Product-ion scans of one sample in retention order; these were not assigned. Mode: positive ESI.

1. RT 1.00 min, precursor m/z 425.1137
m/z 95.0612 I 19.0
m/z 110.0720 I 5.1
m/z 112.0840 I 5.9
m/z 128.0810 I 5.6
m/z 138.0665 I 8.4
m/z 211.1188 I 100.0
m/z 212.1218 I 8.3
m/z 214.9991 I 20.9
m/z 279.0653 I 6.9
m/z 425.1143 I 16.3

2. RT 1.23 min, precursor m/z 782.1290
m/z 144.0802 I 100.0
m/z 145.0831 I 12.4
m/z 146.0820 I 1.2
m/z 161.1064 I 21.6
m/z 162.1137 I 1.8
m/z 622.0276 I 21.8
m/z 623.0284 I 2.0

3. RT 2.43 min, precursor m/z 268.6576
m/z 84.0452 I 11.6
m/z 84.0817 I 40.8
m/z 85.0844 I 5.3
m/z 86.0973 I 24.6
m/z 120.0784 I 25.2
m/z 129.1019 I 100.0
m/z 240.1331 I 8.0

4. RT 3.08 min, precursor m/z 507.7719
m/z 70.0662 I 26.8
m/z 155.0916 I 24.9
m/z 217.1183 I 100.0
m/z 266.1256 I 32.3
m/z 314.1685 I 80.0
m/z 345.1663 I 28.7
m/z 346.1523 I 37.4
m/z 363.1741 I 35.4
m/z 474.2133 I 46.9
m/z 491.2351 I 23.7

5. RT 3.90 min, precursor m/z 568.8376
m/z 70.0660 I 8.8
m/z 129.1005 I 8.0
m/z 169.1331 I 8.4
m/z 213.0867 I 16.5
m/z 226.1188 I 34.4
m/z 230.1130 I 100.0
m/z 231.1154 I 10.0
m/z 339.2032 I 21.3
m/z 468.2462 I 32.3
m/z 469.2477 I 8.0

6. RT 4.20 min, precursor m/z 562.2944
m/z 70.0663 I 14.2
m/z 120.0805 I 30.1
m/z 129.1016 I 15.4
m/z 217.1335 I 15.0
m/z 226.1549 I 33.0
m/z 263.1385 I 100.0
m/z 264.1426 I 18.7
m/z 326.1717 I 14.7
m/z 373.2241 I 14.6
m/z 536.2850 I 23.5

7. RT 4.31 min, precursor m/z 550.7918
m/z 136.0747 I 28.0
m/z 155.0823 I 20.9
m/z 183.1486 I 20.8
m/z 213.0873 I 16.4
m/z 217.1332 I 18.8
m/z 230.1127 I 100.0
m/z 235.1425 I 26.1
m/z 263.1375 I 18.0
m/z 337.2228 I 51.2
m/z 365.2166 I 23.9

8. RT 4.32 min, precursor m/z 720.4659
m/z 169.1322 I 7.8
m/z 197.1283 I 19.4
m/z 229.1556 I 19.0
m/z 296.1962 I 36.1
m/z 326.2069 I 100.0
m/z 327.2108 I 17.7
m/z 367.2686 I 8.9
m/z 395.2657 I 19.4
m/z 425.2759 I 6.3
m/z 720.4681 I 19.2

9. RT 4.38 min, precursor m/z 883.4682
m/z 173.1267 I 12.7
m/z 201.1237 I 30.2
m/z 217.1318 I 17.9
m/z 244.1280 I 100.0
m/z 245.1301 I 24.1
m/z 300.1909 I 52.4
m/z 463.2555 I 16.4
m/z 652.3447 I 10.7
m/z 652.8417 I 14.3
m/z 883.4691 I 12.0

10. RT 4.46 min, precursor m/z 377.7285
m/z 70.0660 I 27.4
m/z 169.1322 I 53.9
m/z 170.1342 I 9.4
m/z 197.1280 I 100.0
m/z 198.1322 I 10.3
m/z 263.1396 I 17.6
m/z 294.1768 I 7.7
m/z 296.1964 I 45.2
m/z 297.1999 I 10.5
m/z 367.2663 I 9.4

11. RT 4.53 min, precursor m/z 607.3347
m/z 136.0750 I 17.3
m/z 155.0812 I 16.5
m/z 183.1501 I 16.5
m/z 185.1643 I 21.1
m/z 213.0868 I 17.0
m/z 213.1607 I 18.1
m/z 217.1333 I 13.8
m/z 230.1134 I 100.0
m/z 337.2234 I 29.9
m/z 365.2194 I 17.6

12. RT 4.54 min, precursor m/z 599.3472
m/z 126.0563 I 9.9
m/z 169.1354 I 13.5
m/z 197.1285 I 27.3
m/z 263.1379 I 77.0
m/z 264.1393 I 13.2
m/z 296.1962 I 19.3
m/z 325.1837 I 11.0
m/z 360.1923 I 100.0
m/z 361.1936 I 30.6
m/z 444.2489 I 12.3

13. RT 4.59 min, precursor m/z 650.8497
m/z 155.0805 I 13.5
m/z 173.1296 I 20.3
m/z 183.1472 I 12.1
m/z 201.1220 I 39.5
m/z 230.1132 I 100.0
m/z 231.1166 I 12.0
m/z 300.1936 I 25.0
m/z 337.2228 I 24.2
m/z 365.2181 I 23.4
m/z 609.3386 I 14.4

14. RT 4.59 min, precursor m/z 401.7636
m/z 110.0720 I 39.0
m/z 166.0606 I 32.7
m/z 178.1346 I 19.7
m/z 223.1559 I 30.8
m/z 229.1528 I 36.4
m/z 234.1251 I 16.1
m/z 251.1507 I 100.0
m/z 252.1526 I 20.0
m/z 364.2337 I 35.5
m/z 376.1973 I 24.0

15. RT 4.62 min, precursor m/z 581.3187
m/z 120.0807 I 100.0
m/z 129.1035 I 16.1
m/z 199.1065 I 11.1
m/z 217.1335 I 24.1
m/z 227.1004 I 15.1
m/z 245.1286 I 10.2
m/z 267.1483 I 42.1
m/z 268.1505 I 11.2
m/z 295.1443 I 26.6
m/z 326.1711 I 12.6

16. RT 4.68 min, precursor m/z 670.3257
m/z 120.0800 I 4.8
m/z 233.1306 I 7.0
m/z 263.1411 I 18.3
m/z 539.9995 I 10.3
m/z 622.0292 I 100.0
m/z 623.0341 I 30.7
m/z 624.0264 I 4.3
m/z 670.3250 I 8.8

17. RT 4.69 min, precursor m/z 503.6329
m/z 86.0974 I 9.4
m/z 91.0552 I 6.9
m/z 119.0507 I 9.1
m/z 136.0755 I 100.0
m/z 137.0775 I 12.8
m/z 193.0947 I 22.4
m/z 197.1246 I 6.4
m/z 249.1612 I 20.8
m/z 253.1687 I 7.6
m/z 371.1966 I 5.7

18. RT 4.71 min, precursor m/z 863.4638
m/z 147.0793 I 12.1
m/z 201.1220 I 11.8
m/z 211.1422 I 6.1
m/z 244.1276 I 100.0
m/z 245.1309 I 35.1
m/z 300.1874 I 14.1
m/z 326.2074 I 15.3
m/z 357.2155 I 7.6
m/z 365.2195 I 9.1
m/z 609.3334 I 6.6

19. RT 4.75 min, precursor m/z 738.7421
m/z 136.0757 I 16.6
m/z 183.1506 I 14.0
m/z 185.1649 I 13.2
m/z 211.1458 I 12.8
m/z 213.1591 I 18.9
m/z 226.1179 I 11.0
m/z 229.1547 I 47.4
m/z 326.2071 I 100.0
m/z 327.2103 I 20.9
m/z 340.1622 I 20.9

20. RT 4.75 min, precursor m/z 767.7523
m/z 173.1278 I 18.1
m/z 201.1227 I 33.3
m/z 217.1333 I 13.5
m/z 229.1555 I 47.5
m/z 300.1903 I 23.2
m/z 326.2072 I 100.0
m/z 327.2116 I 20.9
m/z 340.1628 I 17.1
m/z 360.1934 I 13.1
m/z 473.2776 I 74.3

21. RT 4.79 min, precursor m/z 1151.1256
m/z 201.1183 I 3.6
m/z 229.1552 I 10.2
m/z 300.1938 I 8.6
m/z 326.2073 I 100.0
m/z 327.2103 I 13.7
m/z 340.1617 I 3.7
m/z 778.4414 I 3.8
m/z 988.0331 I 4.7
m/z 988.5248 I 4.6
m/z 1151.1302 I 8.2

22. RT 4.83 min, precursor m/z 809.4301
m/z 120.0800 I 8.6
m/z 136.0754 I 4.4
m/z 200.1389 I 6.4
m/z 228.1321 I 4.3
m/z 263.1387 I 32.2
m/z 264.1411 I 6.6
m/z 360.1919 I 100.0
m/z 361.1935 I 19.9
m/z 638.3507 I 5.9
m/z 809.4296 I 71.6

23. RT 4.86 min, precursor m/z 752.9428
m/z 197.1292 I 4.0
m/z 211.1423 I 4.4
m/z 263.1386 I 44.3
m/z 264.1435 I 5.6
m/z 308.1987 I 4.6
m/z 360.1921 I 100.0
m/z 361.1953 I 21.5
m/z 362.1975 I 4.7
m/z 638.3555 I 6.1
m/z 751.4354 I 10.2

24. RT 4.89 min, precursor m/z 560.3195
m/z 120.0809 I 100.0
m/z 129.1013 I 40.9
m/z 141.1013 I 24.2
m/z 186.1243 I 24.8
m/z 200.1384 I 47.4
m/z 217.1327 I 55.1
m/z 227.1023 I 55.5
m/z 228.1348 I 25.1
m/z 245.1279 I 35.4
m/z 516.7935 I 41.4

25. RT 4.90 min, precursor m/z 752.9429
m/z 197.1288 I 5.4
m/z 211.1438 I 5.4
m/z 263.1383 I 57.6
m/z 264.1406 I 7.6
m/z 296.1944 I 5.6
m/z 360.1905 I 100.0
m/z 361.1967 I 28.2
m/z 537.3018 I 5.7
m/z 638.3480 I 7.6
m/z 751.4297 I 8.9

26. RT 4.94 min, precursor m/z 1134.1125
m/z 197.1283 I 3.7
m/z 263.1388 I 21.1
m/z 296.1966 I 7.9
m/z 360.1909 I 100.0
m/z 361.1954 I 23.6
m/z 459.2631 I 3.6
m/z 494.2737 I 3.6
m/z 638.3491 I 5.4
m/z 933.5457 I 3.6
m/z 1032.6090 I 6.1

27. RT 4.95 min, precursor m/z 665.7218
m/z 86.0953 I 20.1
m/z 136.0760 I 27.9
m/z 197.1284 I 12.4
m/z 231.1688 I 33.4
m/z 249.1590 I 28.4
m/z 258.1080 I 14.8
m/z 277.1527 I 14.9
m/z 405.2137 I 18.3
m/z 534.2570 I 18.4
m/z 622.0283 I 100.0

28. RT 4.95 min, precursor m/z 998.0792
m/z 249.1592 I 32.1
m/z 258.1081 I 49.3
m/z 292.1306 I 23.8
m/z 405.2111 I 85.2
m/z 421.1715 I 23.5
m/z 441.3083 I 42.5
m/z 534.2563 I 70.2
m/z 535.2598 I 24.0
m/z 882.4904 I 25.6
m/z 998.0793 I 100.0

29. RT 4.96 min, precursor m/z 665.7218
m/z 86.0959 I 13.3
m/z 101.0718 I 8.1
m/z 136.0745 I 23.2
m/z 169.1320 I 16.0
m/z 211.1450 I 9.7
m/z 231.1704 I 16.1
m/z 249.1574 I 12.7
m/z 277.1544 I 9.9
m/z 622.0278 I 100.0
m/z 623.0393 I 17.5

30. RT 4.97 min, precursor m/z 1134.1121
m/z 263.1396 I 18.9
m/z 296.1953 I 7.5
m/z 360.1921 I 100.0
m/z 361.1947 I 19.8
m/z 395.2630 I 4.8
m/z 459.2617 I 4.1
m/z 537.3072 I 3.6
m/z 638.3475 I 6.6
m/z 834.4748 I 3.4
m/z 1032.6072 I 5.6

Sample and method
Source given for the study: food fermentation metagenome
MS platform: maXis
Preparation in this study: Standard ethanol extraction; C18 reversed-phase UHPLC on a Bruker maXis Impact, positive polarity LC-MS/MS.
Sample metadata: extract: ethanol; food category: Cheese_cow_semi_hard_or_soft; method: C18 RP-UHPLC, positive, maXis Impact; material: stilton cheese
Title: GFOP - Food - Plate7 cheese
